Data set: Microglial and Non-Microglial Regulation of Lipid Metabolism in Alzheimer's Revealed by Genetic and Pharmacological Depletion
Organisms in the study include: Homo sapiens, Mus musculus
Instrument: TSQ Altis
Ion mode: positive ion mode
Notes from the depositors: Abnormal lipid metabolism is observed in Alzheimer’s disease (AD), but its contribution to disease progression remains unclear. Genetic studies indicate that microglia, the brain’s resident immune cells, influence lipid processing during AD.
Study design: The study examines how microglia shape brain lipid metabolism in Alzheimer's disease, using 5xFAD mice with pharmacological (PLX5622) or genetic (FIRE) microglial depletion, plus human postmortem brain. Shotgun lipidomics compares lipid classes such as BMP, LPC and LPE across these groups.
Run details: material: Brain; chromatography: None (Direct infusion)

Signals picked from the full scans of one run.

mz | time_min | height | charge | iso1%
635.0 | 0.03 | 5.2e5 | - | -
541.0 | 0.05 | 4.4e5 | - | -
946.0 | 0.06 | 4.0e5 | - | -
627.6 | 0.08 | 6.6e5 | - | -
603.0 | 0.08 | 5.0e5 | - | -
526.9 | 0.08 | 4.1e5 | - | -
511.9 | 0.08 | 3.9e5 | - | -
626.8 | 0.08 | 4.2e5 | - | -
596.8 | 0.08 | 4.0e5 | - | -
728.0 | 0.08 | 3.9e5 | - | -
569.3 | 0.09 | 7.7e5 | - | -
641.1 | 0.09 | 4.3e5 | - | -
578.8 | 0.09 | 4.3e5 | - | -
555.4 | 0.09 | 4.0e5 | - | -
673.0 | 0.09 | 3.8e5 | - | -
588.3 | 0.10 | 4.1e5 | - | -
583.2 | 0.11 | 9.5e5 | - | -
504.9 | 0.11 | 4.5e5 | - | -
714.7 | 0.12 | 5.6e5 | - | -
533.2 | 0.12 | 4.7e5 | - | -
961.9 | 0.12 | 3.9e5 | - | -
589.4 | 0.13 | 9.1e5 | - | -
627.4 | 0.13 | 7.2e5 | - | -
584.9 | 0.13 | 4.1e5 | - | -
994.5 | 0.13 | 4.0e5 | - | -
929.9 | 0.13 | 5.8e5 | - | -
504.3 | 0.13 | 4.7e5 | - | -
659.3 | 0.13 | 4.3e5 | - | -
870.6 | 0.14 | 6.4e5 | - | -
691.4 | 0.14 | 6.0e5 | - | -
582.5 | 0.14 | 4.0e5 | - | -
938.5 | 0.15 | 5.2e5 | - | -
703.4 | 0.15 | 4.4e5 | - | -
578.3 | 0.15 | 4.2e5 | - | -
947.9 | 0.15 | 4.1e5 | - | -
553.4 | 0.16 | 6.1e5 | - | -
551.6 | 0.16 | 5.1e5 | - | -
563.7 | 0.16 | 4.7e5 | - | -
590.7 | 0.16 | 4.5e5 | - | -
645.5 | 0.18 | 3.9e5 | - | -
704.7 | 0.18 | 3.9e5 | - | -
585.8 | 0.18 | 3.8e5 | - | -
572.6 | 0.19 | 8.2e5 | - | -
506.9 | 0.19 | 4.6e5 | - | -
589.7 | 0.19 | 4.6e5 | - | -
863.9 | 0.20 | 4.1e5 | - | -
535.0 | 0.21 | 4.8e5 | - | -
589.0 | 0.21 | 4.4e5 | - | -
655.7 | 0.21 | 3.8e5 | - | -
648.6 | 0.22 | 4.5e5 | - | -
575.8 | 0.22 | 4.5e5 | - | -
887.3 | 0.22 | 4.0e5 | - | -
659.6 | 0.22 | 3.9e5 | - | -
870.3 | 0.23 | 6.4e5 | - | -
930.4 | 0.23 | 5.4e5 | - | -
592.9 | 0.23 | 5.2e5 | - | -
555.4 | 0.23 | 4.9e5 | - | -
902.8 | 0.23 | 4.0e5 | - | -
607.4 | 0.58 | 1.3e7 | - | -
897.5 | 0.58 | 3.4e6 | 1 | 67
893.5 | 0.58 | 2.6e6 | 1 | 78
915.6 | 0.58 | 2.4e6 | 1 | 73
887.6 | 0.58 | 2.2e6 | 1 | 78
919.5 | 0.58 | 2.1e6 | 1 | 74
905.4 | 0.58 | 2.0e6 | 1 | 72
970.6 | 0.58 | 1.9e6 | - | -
913.5 | 0.58 | 1.6e6 | 1 | 89
907.5 | 0.58 | 1.6e6 | 1 | 80
909.5 | 0.58 | 1.5e6 | 1 | 83
911.5 | 0.58 | 1.5e6 | 1 | 77
901.5 | 0.58 | 1.4e6 | 1 | 69
968.5 | 0.58 | 1.3e6 | - | -
546.3 | 0.59 | 2.1e7 | - | -
523.3 | 0.59 | 1.6e7 | - | -
539.3 | 0.59 | 1.6e7 | - | -
655.3 | 0.59 | 1.5e7 | - | -
518.3 | 0.59 | 1.4e7 | - | -
651.4 | 0.59 | 1.1e7 | - | -
519.3 | 0.59 | 1.1e7 | 1 | 39
593.2 | 0.59 | 1.0e7 | 1 | 55
577.3 | 0.59 | 1.0e7 | 1 | 45
612.4 | 0.59 | 1.0e7 | - | -
737.5 | 0.59 | 9.9e6 | - | -
503.3 | 0.59 | 9.9e6 | 1 | 48
674.4 | 0.59 | 8.7e6 | - | -
597.3 | 0.59 | 7.1e6 | - | -
803.5 | 0.59 | 6.5e6 | 1 | 76
667.3 | 0.59 | 6.1e6 | - | -
744.5 | 0.59 | 6.0e6 | - | -
508.3 | 0.59 | 5.1e6 | - | -
534.3 | 0.59 | 4.9e6 | - | -
729.4 | 0.59 | 4.9e6 | - | -
579.3 | 0.59 | 4.7e6 | - | -
505.2 | 0.59 | 4.5e6 | - | -
668.4 | 0.59 | 4.4e6 | - | -
506.2 | 0.59 | 4.3e6 | - | -
817.6 | 0.59 | 4.3e6 | - | -
609.3 | 0.59 | 4.3e6 | - | -
780.5 | 0.59 | 4.0e6 | - | -
727.4 | 0.59 | 3.7e6 | - | -
514.3 | 0.59 | 3.7e6 | - | -
653.4 | 0.59 | 3.6e6 | - | -
521.3 | 0.59 | 3.5e6 | - | -
536.3 | 0.59 | 3.1e6 | - | -
697.4 | 0.59 | 3.0e6 | 1 | 69
682.4 | 0.59 | 3.0e6 | - | -
742.5 | 0.59 | 2.9e6 | - | -
648.4 | 0.59 | 2.8e6 | - | -
842.5 | 0.59 | 2.8e6 | - | -
726.4 | 0.59 | 2.5e6 | - | -
522.2 | 0.59 | 2.4e6 | - | -
840.5 | 0.59 | 2.3e6 | - | -
813.5 | 0.59 | 2.1e6 | - | -
892.5 | 0.59 | 2.1e6 | - | -
582.1 | 0.59 | 2.0e6 | - | -
891.5 | 0.59 | 2.0e6 | - | -
895.5 | 0.59 | 1.9e6 | - | -
896.4 | 0.59 | 1.8e6 | - | -
889.5 | 0.59 | 1.7e6 | 1 | 74
903.4 | 0.59 | 1.4e6 | 1 | 79
874.5 | 0.59 | 1.3e6 | - | -
978.4 | 0.59 | 6.5e5 | - | -
972.4 | 0.59 | 5.3e5 | - | -
798.4 | 0.60 | 5.0e6 | - | -
734.4 | 0.61 | 6.2e6 | - | -
903.8 | 0.61 | 4.9e5 | - | -
766.5 | 0.63 | 1.6e7 | - | -
816.5 | 0.63 | 4.8e6 | - | -
786.6 | 0.63 | 4.1e6 | - | -
782.4 | 0.64 | 6.8e6 | - | -
808.5 | 0.64 | 4.9e6 | - | -
814.5 | 0.64 | 3.4e6 | - | -
740.4 | 0.64 | 1.2e7 | 1 | 45
680.4 | 0.64 | 7.5e6 | - | -
996.3 | 0.64 | 4.2e5 | - | -
964.3 | 0.65 | 5.7e5 | - | -
969.0 | 0.65 | 4.7e5 | - | -
986.0 | 0.65 | 4.4e5 | 1 | 93
953.1 | 0.66 | 3.8e5 | - | -
653.7 | 0.68 | 5.0e5 | - | -
994.3 | 0.68 | 4.7e5 | - | -
508.3 | 0.69 | 1.1e6 | - | -
958.1 | 0.69 | 4.9e5 | - | -
963.5 | 0.69 | 4.3e5 | - | -
921.5 | 0.69 | 5.1e5 | - | -
597.5 | 0.69 | 4.9e5 | - | -
934.2 | 0.70 | 5.9e5 | 1 | 59
620.9 | 0.71 | 6.2e5 | - | -
929.9 | 0.71 | 5.7e5 | - | -
971.5 | 0.71 | 4.7e5 | - | -
623.6 | 0.71 | 4.7e5 | - | -
647.1 | 0.72 | 8.6e5 | - | -
927.7 | 0.72 | 3.9e5 | - | -
628.1 | 0.74 | 8.0e5 | - | -
684.5 | 0.74 | 4.0e5 | - | -
576.8 | 0.74 | 5.7e5 | - | -
578.9 | 0.74 | 4.5e5 | - | -
903.7 | 0.75 | 6.8e5 | 1 | 37
922.7 | 0.75 | 3.8e5 | - | -
535.4 | 0.76 | 8.3e5 | - | -
906.6 | 0.76 | 6.6e5 | - | -
932.0 | 0.76 | 4.3e5 | - | -
644.7 | 0.76 | 3.9e5 | - | -
874.2 | 0.77 | 6.1e5 | - | -
555.5 | 0.77 | 5.8e5 | - | -
640.6 | 0.77 | 4.8e5 | - | -
637.7 | 0.77 | 4.3e5 | - | -
525.0 | 0.78 | 7.6e5 | - | -
558.8 | 0.79 | 5.6e5 | - | -
585.0 | 0.79 | 4.7e5 | - | -
653.6 | 0.80 | 3.8e5 | - | -
660.9 | 0.81 | 4.4e5 | - | -
983.3 | 0.81 | 3.9e5 | - | -
575.3 | 0.83 | 7.5e5 | - | -
711.6 | 0.83 | 5.6e5 | - | -
557.6 | 0.83 | 5.4e5 | - | -
869.9 | 0.83 | 4.9e5 | - | -
616.5 | 0.83 | 4.4e5 | - | -
625.5 | 0.83 | 3.8e5 | - | -
858.7 | 0.83 | 3.8e5 | - | -
629.0 | 0.84 | 5.1e5 | - | -
720.6 | 0.84 | 4.8e5 | - | -
588.5 | 0.84 | 4.4e5 | - | -
560.8 | 0.84 | 4.3e5 | - | -
507.5 | 0.84 | 4.3e5 | - | -
606.9 | 0.84 | 4.1e5 | - | -
873.2 | 0.84 | 4.0e5 | - | -
878.2 | 0.84 | 3.9e5 | - | -
573.5 | 0.85 | 1.2e6 | - | -
552.9 | 0.85 | 7.0e5 | - | -
617.7 | 0.85 | 6.2e5 | - | -
699.6 | 0.85 | 5.0e5 | - | -
880.2 | 0.86 | 4.1e5 | - | -
550.8 | 0.88 | 5.9e5 | - | -
570.7 | 0.88 | 5.0e5 | - | -
866.7 | 0.88 | 4.9e5 | - | -
857.7 | 0.88 | 4.4e5 | - | -
685.1 | 0.88 | 4.3e5 | - | -
657.0 | 0.88 | 3.9e5 | - | -
828.5 | 0.89 | 5.3e5 | - | -
564.8 | 0.89 | 4.6e5 | - | -
924.5 | 0.89 | 4.3e5 | - | -
700.8 | 0.89 | 4.2e5 | - | -
986.0 | 0.89 | 3.9e5 | - | -
592.7 | 0.90 | 5.9e5 | - | -
752.2 | 0.90 | 5.2e5 | - | -
559.7 | 0.90 | 4.3e5 | - | -
558.7 | 0.90 | 4.2e5 | - | -
661.6 | 0.90 | 7.0e5 | - | -
516.9 | 0.90 | 6.6e5 | - | -
554.0 | 0.90 | 4.8e5 | - | -
929.9 | 0.90 | 4.8e5 | 1 | 90
599.7 | 0.90 | 4.7e5 | - | -
733.0 | 0.90 | 4.0e5 | - | -
552.1 | 0.90 | 3.9e5 | - | -
878.3 | 0.91 | 4.4e5 | - | -
514.8 | 0.91 | 4.2e5 | - | -
976.3 | 0.91 | 4.1e5 | - | -
821.9 | 0.92 | 4.7e5 | - | -
859.2 | 0.92 | 4.2e5 | - | -
991.4 | 0.92 | 4.0e5 | - | -
754.0 | 0.94 | 5.6e5 | - | -
655.6 | 0.94 | 4.8e5 | - | -
971.6 | 0.94 | 4.3e5 | - | -
641.6 | 0.94 | 3.9e5 | - | -
661.4 | 0.95 | 6.2e5 | - | -
590.7 | 0.95 | 5.7e5 | - | -
959.4 | 0.95 | 4.0e5 | - | -
556.7 | 0.95 | 3.9e5 | - | -
934.7 | 0.95 | 3.8e5 | - | -
589.6 | 0.96 | 7.0e5 | - | -
801.7 | 0.96 | 5.2e5 | - | -
543.0 | 0.96 | 4.7e5 | - | -
947.7 | 0.96 | 3.9e5 | - | -
557.9 | 0.96 | 3.9e5 | - | -
504.3 | 0.98 | 6.1e5 | - | -
620.2 | 0.98 | 4.5e5 | - | -
580.7 | 0.98 | 4.2e5 | - | -
519.8 | 0.98 | 3.9e5 | - | -
711.4 | 0.99 | 4.7e5 | - | -
523.0 | 0.99 | 4.7e5 | - | -
874.2 | 1.00 | 5.0e5 | - | -
950.4 | 1.00 | 4.5e5 | - | -
872.5 | 1.00 | 4.4e5 | - | -
747.9 | 1.00 | 3.9e5 | - | -
900.9 | 1.00 | 3.9e5 | - | -
631.1 | 5.02 | 6.9e5 | - | -
827.5 | 5.02 | 5.4e5 | - | -
601.6 | 5.02 | 5.3e5 | - | -
947.3 | 5.02 | 4.3e5 | - | -
626.2 | 5.02 | 4.2e5 | - | -
748.9 | 5.03 | 4.2e5 | - | -
926.9 | 5.03 | 4.1e5 | - | -
919.5 | 5.03 | 3.9e5 | - | -
747.1 | 5.04 | 5.3e5 | - | -
930.8 | 5.04 | 4.6e5 | - | -
621.7 | 5.04 | 3.9e5 | - | -
608.7 | 5.06 | 4.4e5 | - | -
612.3 | 5.06 | 4.3e5 | - | -
882.5 | 5.07 | 8.7e5 | - | -
637.0 | 5.07 | 7.0e5 | 1 | 51
881.9 | 5.07 | 6.8e5 | - | -
640.8 | 5.07 | 5.3e5 | - | -
653.6 | 5.07 | 4.8e5 | - | -
633.0 | 5.07 | 4.6e5 | - | -
876.7 | 5.07 | 4.6e5 | - | -
802.9 | 5.07 | 4.4e5 | - | -
962.4 | 5.07 | 4.0e5 | - | -
983.9 | 5.07 | 3.9e5 | - | -
707.6 | 5.08 | 5.2e5 | - | -
619.1 | 5.08 | 5.2e5 | - | -
911.9 | 5.08 | 4.4e5 | - | -
877.7 | 5.08 | 4.3e5 | - | -
973.4 | 5.08 | 4.1e5 | - | -
855.5 | 5.10 | 7.1e5 | - | -
945.6 | 5.10 | 6.2e5 | - | -
618.6 | 5.10 | 5.4e5 | - | -
617.9 | 5.10 | 4.9e5 | - | -
625.4 | 5.10 | 4.9e5 | - | -
623.6 | 5.10 | 4.3e5 | - | -
922.5 | 5.10 | 4.2e5 | - | -
909.1 | 5.10 | 4.2e5 | - | -
916.1 | 5.10 | 4.1e5 | - | -
720.2 | 5.10 | 3.9e5 | - | -
659.0 | 5.10 | 3.9e5 | - | -
641.6 | 5.11 | 5.0e5 | - | -
698.3 | 5.11 | 4.9e5 | - | -
720.8 | 5.11 | 4.7e5 | - | -
959.6 | 5.12 | 1.2e6 | - | -
746.4 | 5.12 | 5.8e5 | - | -
762.3 | 5.12 | 4.9e5 | - | -
732.7 | 5.12 | 4.4e5 | - | -
965.8 | 5.12 | 4.0e5 | - | -
895.0 | 5.12 | 3.8e5 | - | -
831.1 | 5.14 | 4.4e5 | - | -
992.7 | 5.14 | 4.0e5 | - | -
903.8 | 5.14 | 4.0e5 | - | -
824.0 | 5.15 | 5.0e5 | - | -
864.1 | 5.15 | 4.8e5 | - | -
860.0 | 5.15 | 4.6e5 | 1 | 54
892.1 | 5.15 | 4.3e5 | 1 | 84
684.2 | 5.15 | 4.2e5 | - | -
662.5 | 5.15 | 4.1e5 | - | -
652.4 | 5.16 | 5.0e5 | - | -
651.7 | 5.16 | 5.0e5 | - | -
705.8 | 5.16 | 4.2e5 | - | -
673.6 | 5.16 | 4.0e5 | - | -
933.4 | 5.16 | 4.0e5 | - | -
915.6 | 5.18 | 6.3e5 | - | -
729.2 | 5.18 | 4.8e5 | - | -
962.6 | 5.18 | 4.3e5 | - | -
656.4 | 5.18 | 4.2e5 | - | -
603.7 | 5.19 | 5.7e5 | - | -
712.1 | 5.19 | 4.6e5 | - | -
887.6 | 5.19 | 4.3e5 | - | -
943.9 | 5.19 | 4.3e5 | - | -
988.5 | 5.19 | 4.3e5 | - | -
957.5 | 5.19 | 4.1e5 | - | -
922.1 | 5.19 | 3.9e5 | 1 | 93
613.0 | 5.20 | 5.7e5 | - | -
651.0 | 5.20 | 5.4e5 | - | -
699.3 | 5.20 | 5.0e5 | - | -
865.6 | 5.20 | 4.8e5 | - | -
658.3 | 5.20 | 4.7e5 | - | -
857.7 | 5.20 | 4.7e5 | - | -
897.7 | 5.20 | 4.3e5 | - | -
978.6 | 5.20 | 4.2e5 | - | -
726.8 | 5.20 | 3.8e5 | - | -
861.6 | 5.22 | 4.7e5 | - | -
906.4 | 5.22 | 4.6e5 | - | -
972.4 | 5.23 | 4.5e5 | - | -
609.5 | 5.23 | 4.3e5 | - | -
907.9 | 5.23 | 4.2e5 | - | -
935.2 | 5.23 | 4.2e5 | - | -
973.9 | 5.23 | 4.1e5 | - | -
909.0 | 5.23 | 3.9e5 | - | -
778.5 | 5.24 | 1.3e6 | - | -
750.2 | 5.24 | 5.9e5 | - | -
711.3 | 5.24 | 5.2e5 | - | -
869.9 | 5.24 | 4.7e5 | - | -
931.6 | 5.24 | 4.7e5 | - | -
616.9 | 5.24 | 4.3e5 | - | -
937.6 | 5.24 | 4.2e5 | - | -
977.4 | 5.24 | 4.0e5 | - | -
753.5 | 5.26 | 1.0e6 | - | -
611.1 | 5.26 | 5.0e5 | - | -
670.1 | 5.26 | 4.7e5 | - | -
659.0 | 5.26 | 4.5e5 | - | -
880.3 | 5.26 | 4.3e5 | - | -
628.7 | 5.26 | 3.9e5 | - | -
658.4 | 5.27 | 4.5e5 | - | -
601.6 | 5.28 | 4.7e5 | - | -
649.0 | 5.28 | 4.2e5 | - | -
971.5 | 5.30 | 9.0e5 | - | -
970.7 | 5.30 | 5.6e5 | 1 | 60
900.5 | 5.30 | 4.7e5 | - | -
874.5 | 5.30 | 4.6e5 | - | -
950.7 | 5.30 | 4.5e5 | - | -
914.3 | 5.30 | 4.3e5 | - | -
772.8 | 5.30 | 4.3e5 | - | -
872.5 | 5.30 | 3.9e5 | - | -
637.7 | 5.32 | 4.7e5 | - | -
933.7 | 5.32 | 4.5e5 | - | -
879.9 | 5.32 | 4.2e5 | - | -
989.4 | 5.32 | 4.0e5 | - | -
709.8 | 5.32 | 4.0e5 | - | -
624.0 | 5.32 | 3.9e5 | - | -
955.8 | 5.32 | 3.9e5 | - | -
843.8 | 5.34 | 8.1e5 | - | -
641.2 | 5.34 | 6.3e5 | - | -
747.1 | 5.34 | 5.1e5 | - | -
992.5 | 5.34 | 3.9e5 | - | -
629.1 | 5.35 | 6.0e5 | - | -
605.6 | 5.35 | 5.8e5 | - | -
890.5 | 5.35 | 5.5e5 | - | -
707.2 | 5.35 | 5.2e5 | - | -
975.6 | 5.35 | 4.1e5 | - | -
979.6 | 5.35 | 3.9e5 | - | -
954.4 | 5.36 | 5.0e5 | - | -
862.8 | 5.36 | 4.7e5 | - | -
963.7 | 5.36 | 3.8e5 | - | -
876.7 | 5.38 | 4.6e5 | - | -
886.7 | 5.38 | 4.3e5 | - | -
984.8 | 5.38 | 4.2e5 | - | -
665.8 | 5.38 | 4.2e5 | - | -
915.2 | 5.38 | 3.9e5 | - | -
972.9 | 5.38 | 3.9e5 | - | -
704.8 | 5.39 | 4.9e5 | - | -
829.6 | 5.39 | 4.8e5 | - | -
997.3 | 5.39 | 4.7e5 | - | -
928.3 | 5.39 | 4.1e5 | - | -
943.2 | 5.39 | 4.1e5 | - | -
912.0 | 5.39 | 4.1e5 | - | -
639.7 | 5.39 | 4.0e5 | - | -
882.5 | 5.40 | 8.6e5 | - | -
881.7 | 5.40 | 7.4e5 | - | -
708.4 | 5.40 | 7.1e5 | - | -
733.2 | 5.40 | 5.3e5 | - | -
899.3 | 5.40 | 5.2e5 | - | -
668.4 | 5.40 | 5.1e5 | - | -
